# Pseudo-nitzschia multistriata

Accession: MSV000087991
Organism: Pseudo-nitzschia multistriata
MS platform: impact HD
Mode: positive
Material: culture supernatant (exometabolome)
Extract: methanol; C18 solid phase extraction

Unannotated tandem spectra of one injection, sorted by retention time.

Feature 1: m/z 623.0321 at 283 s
125.956 4
287.931 4
289.924 5
291.920 4
331.941 9
351.946 9
353.944 6
371.956 4
393.961 15
413.966 9
415.963 13
455.979 16
475.988 17
477.985 29
478.986 4
540.004 84
541.005 11
558.014 26
621.415 4
623.033 100

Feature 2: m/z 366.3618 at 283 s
123.043 8
128.016 8
136.044 4
159.086 4
160.012 12
174.031 5
199.936 9
209.051 5
237.089 5
284.278 100
285.283 26
366.362 18

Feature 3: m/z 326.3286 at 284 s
74.012 4
76.992 3
93.031 3
98.943 21
99.002 3
116.065 3
116.954 5
119.047 3
123.042 4
124.044 3
128.018 8
133.066 5
139.076 3
145.068 4
163.081 4
174.027 5
179.079 3
181.056 3
192.112 4
209.052 3
211.097 3
215.121 3
255.099 4
267.100 3
284.318 4
326.329 100

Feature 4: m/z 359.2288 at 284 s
87.978 3
95.042 1
97.021 1
99.004 1
137.063 1
178.059 1
185.087 1
357.136 16
357.251 1
359.229 100

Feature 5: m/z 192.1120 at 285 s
91.011 52
92.014 5
100.034 4
109.026 16
118.027 4
119.013 100
120.015 7
192.113 9

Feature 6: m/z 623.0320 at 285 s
289.926 7
331.940 11
351.952 6
393.960 20
413.969 11
415.963 11
455.981 17
457.981 4
475.986 20
477.981 33
478.986 5
540.003 100
541.009 9
558.014 28
623.032 95

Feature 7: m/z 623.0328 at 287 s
287.931 4
289.928 5
331.942 9
351.950 6
353.943 5
391.963 5
393.961 19
413.967 13
415.964 10
455.981 21
457.979 6
475.986 14
477.984 38
478.988 4
540.004 100
541.007 8
558.016 37
559.016 5
621.418 4
623.031 97

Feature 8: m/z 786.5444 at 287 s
122.058 14
123.007 3
123.043 3
124.049 5
137.024 3
157.070 5
175.103 7
184.047 8
186.098 9
233.155 4
291.205 6
313.182 4
331.197 4
357.135 4
389.247 6
425.211 3
447.281 5
505.331 6
551.323 3
563.375 5
607.395 5
621.417 3
663.455 4
679.465 5
737.503 3
738.509 3
783.407 4
786.546 100

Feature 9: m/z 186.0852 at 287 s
82.020 5
83.005 11
100.032 4
142.126 4
150.059 5
186.085 100

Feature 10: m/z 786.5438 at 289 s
117.053 12
122.059 33
124.050 20
157.090 8
158.050 9
159.109 11
175.101 6
184.046 22
186.096 6
197.050 6
209.051 6
233.151 9
331.196 5
355.140 20
357.134 9
439.229 6
505.325 11
551.331 7
552.331 9
563.372 14
563.464 5
607.391 11
608.400 6
609.399 5
621.411 5
663.457 10
737.516 9
786.544 100

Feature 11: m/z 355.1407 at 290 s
86.999 5
87.977 11
89.015 4
97.024 5
103.034 21
109.025 7
109.063 5
123.045 10
137.025 6
137.099 3
142.906 68
145.064 4
160.912 3
163.079 3
181.021 3
183.036 3
255.119 3
275.174 7
355.141 100

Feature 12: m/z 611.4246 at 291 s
115.072 5
123.005 14
133.052 4
173.124 8
177.057 6
237.086 8
251.102 7
252.110 5
255.101 5
263.113 4
265.088 4
279.100 7
283.095 4
307.140 9
309.116 5
309.148 6
311.135 6
323.133 5
325.147 5
355.143 10
357.133 10
365.147 6
439.195 11
608.348 6
608.527 23
609.339 46
609.534 5
611.426 100

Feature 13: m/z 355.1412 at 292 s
87.001 10
87.977 4
89.017 6
103.036 39
107.045 4
121.065 6
123.043 8
124.051 4
135.056 3
135.083 4
142.905 58
144.903 6
160.917 7
163.106 6
191.115 3
209.051 5
219.115 3
237.092 3
263.109 3
275.178 8
353.182 5
353.213 5
355.142 100

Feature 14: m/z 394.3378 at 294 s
134.062 13
135.064 1
322.238 5
323.244 4
324.249 1
394.338 100

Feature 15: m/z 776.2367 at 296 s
167.025 13
223.041 32
224.043 4
225.020 13
239.074 4
281.034 6
284.993 24
285.995 7
297.067 7
299.046 54
300.047 17
301.045 9
303.006 6
341.007 5
355.058 100
356.059 31
357.057 20
359.016 43
360.017 14
361.015 8
371.091 28
372.091 10
373.073 10
415.028 5
429.081 20
430.082 9
431.077 5
445.114 8

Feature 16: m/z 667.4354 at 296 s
457.266 6
472.289 100
473.294 31
474.298 6
667.435 91

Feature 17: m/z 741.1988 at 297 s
73.000 7
123.005 8
149.012 15
167.024 45
168.028 7
223.068 9
225.021 27
239.076 19
284.992 11
295.126 7
299.046 100
300.048 17
301.042 16
342.005 8
344.963 12
346.961 9
355.055 13
359.017 61
360.014 9
415.024 11
416.029 8
429.083 10
569.308 7
570.302 7
607.392 14
625.363 7
738.626 29
739.630 10

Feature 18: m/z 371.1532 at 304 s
97.021 9
109.062 8
113.998 7
123.003 5
123.044 4
124.006 5
128.015 12
139.041 5
149.064 5
149.100 5
160.014 11
167.076 5
174.029 6
181.056 5
193.065 7
209.055 15
217.040 5
221.125 5
267.180 4
279.100 9
295.135 9
335.129 5
368.413 14
369.212 4
369.286 11
369.417 7
371.152 100

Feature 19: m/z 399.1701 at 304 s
101.060 2
103.034 1
109.024 2
111.042 2
113.022 1
123.005 3
123.045 3
124.050 3
124.982 1
137.023 2
137.100 1
142.905 26
144.905 2
177.067 1
179.080 2
193.061 2
193.098 2
209.055 7
231.112 1
237.084 2
238.095 1
255.099 1
267.099 2
319.207 11
320.209 2
327.164 2
357.136 1
399.170 100

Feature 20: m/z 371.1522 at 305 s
89.015 5
95.007 5
99.046 5
107.009 5
113.999 10
121.064 5
123.044 11
125.025 5
128.015 29
160.007 9
161.101 5
174.029 18
175.036 7
181.055 5
189.095 5
193.070 8
195.115 5
228.969 4
255.104 5
259.156 4
264.092 4
279.096 5
324.306 4
368.408 5
369.250 11
369.285 4
369.415 7
371.152 100

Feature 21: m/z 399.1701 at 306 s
95.043 1
103.035 4
123.042 2
124.048 3
137.024 3
137.062 1
139.042 1
142.906 29
144.902 3
160.917 2
165.064 1
167.080 1
175.099 2
179.078 1
193.057 2
195.075 1
237.091 1
319.208 5
320.236 1
357.139 1
379.300 2
399.171 100

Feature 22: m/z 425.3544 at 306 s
71.038 5
81.025 19
85.057 13
109.025 24
110.028 9
123.006 8
123.045 10
124.052 9
127.038 32
139.043 4
139.079 5
151.045 5
155.038 100
156.042 14
161.065 4
179.040 6
181.054 5
191.041 9
209.052 5
237.091 12
251.104 6
255.105 6
277.121 6
295.133 9
365.183 4
423.148 5
423.197 5

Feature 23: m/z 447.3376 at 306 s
95.043 6
124.046 7
139.041 6
147.084 11
148.991 29
157.055 7
167.007 10
173.047 6
189.063 6
235.110 6
297.227 10
389.290 6
444.328 7
445.308 17
447.337 100

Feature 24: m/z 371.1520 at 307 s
81.026 4
103.016 3
111.041 3
113.999 7
119.047 3
121.025 3
123.007 2
123.042 6
125.024 4
125.063 3
128.016 12
130.005 3
136.999 3
137.064 5
160.012 16
161.015 3
161.067 3
164.083 3
165.065 3
174.029 4
181.057 4
183.037 5
193.074 4
195.074 3
368.382 3
368.414 4
369.288 6
371.152 100

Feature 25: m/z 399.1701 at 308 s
101.053 2
103.032 2
109.063 2
121.065 2
123.043 4
124.051 5
125.062 1
137.059 1
139.038 2
142.904 33
160.918 1
179.043 2
237.090 1
267.098 2
319.209 7
320.218 2
397.184 2
399.170 100

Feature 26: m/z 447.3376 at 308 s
97.021 10
102.087 7
109.063 6
111.003 7
111.043 7
113.018 7
123.046 7
123.079 7
124.050 7
125.025 8
141.022 8
148.989 7
151.041 8
161.067 7
167.073 6
171.107 6
193.055 6
197.092 7
209.130 6
255.130 8
259.100 6
277.079 6
277.122 16
321.189 8
347.173 6
445.220 6
445.304 13
447.342 100

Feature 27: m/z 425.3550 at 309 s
71.037 13
81.024 37
85.056 13
109.026 33
123.004 6
123.043 9
124.049 6
127.039 26
128.042 4
155.039 100
156.046 8
179.037 10
183.035 7
195.076 9
237.088 8
295.135 5
339.137 9
341.247 4
371.222 4
385.171 7
423.226 7

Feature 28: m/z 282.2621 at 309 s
71.038 54
71.996 32
81.025 45
84.983 36
91.011 39
93.025 57
95.042 59
97.022 36
97.060 81
100.033 64
107.045 73
109.025 43
109.062 35
111.040 43
111.077 80
114.052 100
121.064 44
123.041 85
124.048 40
128.070 45
135.081 53
142.090 43
149.100 48
163.117 49
179.073 37
280.165 38

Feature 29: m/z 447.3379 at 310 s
102.087 5
109.026 6
121.062 5
123.045 13
124.051 5
125.024 5
132.069 7
141.057 8
151.081 6
155.039 6
169.059 5
186.091 5
197.090 5
255.100 5
265.085 6
291.139 5
297.218 7
321.190 9
444.193 6
445.205 11
445.310 8
445.335 7
447.340 100

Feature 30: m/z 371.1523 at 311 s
97.023 3
107.045 3
109.062 4
114.000 9
119.050 4
121.063 4
128.016 9
137.061 6
160.015 6
174.028 9
175.080 4
177.060 3
179.040 3
179.072 4
193.067 5
209.054 7
238.088 4
255.097 3
257.245 4
273.154 4
279.098 6
299.042 5
312.317 5
368.377 20
368.410 7
369.376 11
369.422 5
371.152 100

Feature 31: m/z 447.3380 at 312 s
99.003 6
109.063 6
111.041 6
123.043 8
137.063 6
139.042 6
142.904 9
144.899 9
145.069 11
148.992 5
173.059 5
197.091 6
251.083 5
321.194 5
444.204 17
445.202 43
445.310 14
445.348 10
447.339 100

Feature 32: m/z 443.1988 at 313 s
124.051 1
137.022 1
137.062 1
142.905 19
160.917 2
195.072 1
198.055 1
251.101 1
363.235 4
364.241 1
443.199 100

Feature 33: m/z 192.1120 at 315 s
91.011 45
92.014 4
109.025 28
119.012 100
120.013 8
192.112 9

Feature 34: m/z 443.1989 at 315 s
89.018 2
113.021 1
123.005 4
123.080 2
124.050 1
137.022 1
137.062 1
142.906 18
157.069 1
173.047 2
179.077 1
183.039 1
191.150 1
197.050 1
209.058 2
210.061 1
223.070 1
235.111 1
239.069 1
251.106 1
253.087 2
255.100 2
295.128 1
319.213 1
324.248 1
363.236 5
364.239 2
443.198 100

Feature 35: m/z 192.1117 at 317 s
91.011 47
109.024 17
119.012 100
120.016 7
192.111 19

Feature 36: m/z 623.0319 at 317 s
289.927 7
290.912 4
331.939 10
351.945 7
393.961 15
413.967 13
415.962 11
416.959 5
455.982 16
457.973 4
475.987 19
477.982 34
478.988 4
540.003 95
541.005 9
558.015 35
623.032 100

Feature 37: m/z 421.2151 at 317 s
115.038 4
123.003 4
123.045 7
251.026 4
341.253 100
342.259 24
419.167 6
421.210 11

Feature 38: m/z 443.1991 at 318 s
89.017 7
91.013 4
98.999 5
111.041 9
123.006 4
123.043 5
133.050 5
135.045 8
142.905 21
155.036 6
173.051 5
193.055 5
195.094 10
196.101 4
209.055 8
217.135 5
237.091 9
251.105 4
255.100 10
271.100 4
283.096 6
293.125 4
357.138 4
359.229 6
363.238 4
441.194 5
441.230 8
443.199 100

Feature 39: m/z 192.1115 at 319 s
91.011 39
109.024 16
118.027 5
119.012 100
120.015 8
192.111 8

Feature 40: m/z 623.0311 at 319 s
125.955 4
287.929 7
289.926 6
331.941 11
333.934 5
351.951 6
353.940 5
364.346 4
393.961 17
395.960 4
413.969 9
415.963 11
455.980 16
457.974 5
475.989 17
477.983 36
478.976 7
540.004 93
541.008 11
558.012 30
623.032 100

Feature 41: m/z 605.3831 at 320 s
111.041 10
139.112 10
167.114 62
293.101 11
295.110 9
309.135 10
337.130 22
338.135 8
349.165 21
351.181 8
365.201 8
379.185 10
393.198 64
394.201 17
395.177 10
405.233 20
406.235 11
419.247 9
421.227 12
446.273 10
449.261 100
450.269 41
451.269 9
461.299 88
462.299 26
505.325 31
506.326 13
605.387 12

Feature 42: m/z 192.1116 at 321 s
91.011 54
109.026 10
119.013 100
192.110 6

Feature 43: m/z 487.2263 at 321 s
89.017 2
107.043 1
109.026 2
113.021 1
123.003 4
133.052 3
137.023 2
142.906 11
149.062 2
183.034 2
185.106 1
193.057 1
195.077 2
237.087 2
255.099 1
279.099 1
283.099 2
333.177 1
363.239 2
367.273 7
368.282 3
383.268 1
407.266 5
431.273 2
431.342 2
485.250 2
485.389 2
487.226 100

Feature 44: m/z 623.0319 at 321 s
125.954 5
287.931 7
289.925 6
329.942 5
331.941 12
351.948 5
353.942 4
371.963 4
373.953 5
393.959 23
413.969 13
415.967 11
416.953 4
455.981 18
457.977 8
475.988 22
477.983 36
540.003 87
541.007 14
558.014 35
559.016 4
620.313 7
621.417 4
623.033 100

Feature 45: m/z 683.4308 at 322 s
123.003 12
137.021 19
179.043 15
181.056 15
193.057 15
209.055 25
211.068 11
235.110 12
237.093 14
253.088 12
267.097 11
325.146 11
365.149 12
395.192 12
439.199 14
495.260 34
496.256 11
527.304 13
551.325 18
552.338 17
582.366 100
583.379 51
607.393 18
608.392 19
639.448 12
663.456 13
681.427 17
683.432 31

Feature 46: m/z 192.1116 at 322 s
64.989 4
91.011 71
109.025 25
118.026 7
119.013 100
120.015 16
120.044 5
192.108 5

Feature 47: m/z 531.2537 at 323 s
123.006 1
137.022 2
142.906 3
167.047 2
173.051 1
183.034 1
195.075 1
197.053 2
209.055 1
223.073 1
251.027 4
255.108 1
267.104 1
279.103 1
307.096 12
363.160 13
364.167 1
385.279 2
411.302 8
412.305 2
419.227 3
427.291 1
451.287 6
475.292 1
529.252 1
529.360 1
529.464 1
531.255 100

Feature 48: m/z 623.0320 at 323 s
289.926 6
331.942 11
333.932 4
351.948 8
353.944 6
393.961 15
413.967 15
415.964 9
455.982 16
457.978 7
475.986 20
477.982 28
478.983 4
540.003 96
541.006 10
558.014 29
559.017 5
619.308 8
620.313 17
621.319 10
621.417 5
623.032 100

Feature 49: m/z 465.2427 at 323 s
95.007 4
123.006 10
124.049 8
169.055 5
179.040 5
193.057 4
209.054 5
221.090 5
233.094 5
235.114 4
277.125 6
295.136 8
307.131 4
349.153 4
385.171 7
385.282 100
386.288 24
405.225 5
407.237 5
463.263 7

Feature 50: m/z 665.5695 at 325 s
136.027 5
439.195 5
495.260 14
496.264 5
551.328 10
552.330 4
607.394 4
663.337 62
665.570 100

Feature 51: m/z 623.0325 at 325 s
289.925 6
291.920 4
329.944 4
331.938 6
333.936 4
351.948 8
353.942 5
393.961 21
395.958 7
413.968 12
415.964 13
455.981 18
457.974 7
475.988 20
477.983 39
478.983 4
540.003 84
541.003 17
558.011 28
559.021 4
619.310 11
620.312 40
621.312 16
623.032 100
